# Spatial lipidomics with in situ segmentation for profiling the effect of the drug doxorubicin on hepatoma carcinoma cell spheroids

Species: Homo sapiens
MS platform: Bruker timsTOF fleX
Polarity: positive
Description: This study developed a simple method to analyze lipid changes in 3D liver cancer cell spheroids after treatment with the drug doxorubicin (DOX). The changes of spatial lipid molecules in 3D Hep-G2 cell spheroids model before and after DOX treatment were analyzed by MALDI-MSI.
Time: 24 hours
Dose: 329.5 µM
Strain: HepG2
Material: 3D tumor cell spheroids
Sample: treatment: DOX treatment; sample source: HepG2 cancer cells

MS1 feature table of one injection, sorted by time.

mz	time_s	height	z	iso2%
364.006	126	4.4e3	-	-
386.995	126	4.1e3	-	-
406.938	126	4.0e3	1	-
210.988	126	3.9e3	-	-
570.918	126	7.7e3	1	-
375.983	126	5.1e3	1	-
359.972	126	4.7e3	-	-
247.085	126	4.3e3	-	-
433.233	127	8.4e3	-	-
274.270	127	4.7e3	-	-
570.918	127	9.8e3	1	-
359.972	127	6.8e3	-	-
587.921	127	6.4e3	1	9
375.983	127	5.8e3	-	-
497.982	127	4.8e3	1	19
723.934	127	4.1e3	1	16
245.041	128	3.8e3	-	-
570.918	128	5.7e3	-	-
375.983	128	5.6e3	-	-
497.982	128	5.0e3	-	-
245.041	128	3.8e3	-	-
383.949	128	3.8e3	-	-
274.270	129	4.5e3	-	-
357.973	129	6.7e3	-	-
363.976	129	4.3e3	-	-
433.233	130	8.9e3	1	9
344.965	130	2.2e4	1	-
570.918	130	5.1e3	-	-
433.233	130	9.0e3	-	-
381.813	131	1.6e4	-	-
495.708	131	1.2e4	-	-
246.806	131	6.9e3	-	-
360.701	131	6.6e3	-	-
494.715	131	5.0e3	-	-
250.916	131	3.8e3	1	-
364.810	131	8.0e3	-	-
610.610	131	5.7e3	-	-
452.726	131	3.8e3	-	-
274.270	131	6.5e3	1	-
570.918	131	1.7e4	1	10
357.973	131	1.3e4	1	-
587.920	131	9.8e3	1	11
375.983	131	7.1e3	-	-
723.934	131	5.9e3	-	-
569.911	131	4.5e3	-	-
777.852	131	3.9e3	1	23
495.708	131	1.6e4	-	-
364.810	131	6.5e3	-	-
360.701	131	6.2e3	-	-
246.806	131	5.5e3	-	-
610.610	131	5.4e3	-	-
494.715	131	5.0e3	-	-
250.915	131	3.9e3	1	-
383.949	132	4.0e3	-	-
365.013	132	1.3e4	1	-
347.002	132	7.9e3	1	-
210.988	132	5.4e3	-	-
364.005	132	4.6e3	-	-
192.977	132	4.1e3	-	-
345.994	132	3.9e3	-	-
570.918	132	2.0e4	1	8
587.920	132	1.3e4	1	7
777.853	132	6.4e3	1	20
569.911	132	5.8e3	-	-
776.847	132	3.9e3	-	-
359.972	132	8.8e3	-	-
723.934	132	8.6e3	1	12
497.981	132	6.5e3	1	-
247.085	132	5.7e3	1	-
722.928	132	5.2e3	-	-
719.939	132	5.1e3	1	35
379.977	132	4.5e3	-	-
360.960	132	4.4e3	-	-
246.806	133	6.8e3	-	-
433.233	133	5.2e3	-	-
610.610	133	5.2e3	-	-
381.813	133	1.7e4	-	-
495.708	133	1.2e4	-	-
364.810	133	4.6e3	-	-
494.715	133	4.3e3	-	-
570.918	133	1.7e4	1	10
587.920	133	1.0e4	1	9
723.934	133	6.9e3	1	10
777.853	133	5.5e3	1	19
497.982	133	5.3e3	-	-
247.085	133	4.6e3	1	-
719.940	133	4.6e3	1	36
569.911	133	4.5e3	-	-
722.928	133	4.5e3	-	-
776.846	133	4.0e3	-	-
379.977	133	3.8e3	-	-
250.916	133	3.9e3	-	-
433.233	134	5.7e3	-	-
365.013	134	4.6e3	-	-
587.921	134	8.0e3	-	-
723.934	134	5.1e3	-	-
569.911	134	4.1e3	-	-
433.233	134	6.2e3	1	-
250.916	134	4.8e3	-	-
274.270	135	7.1e3	-	-
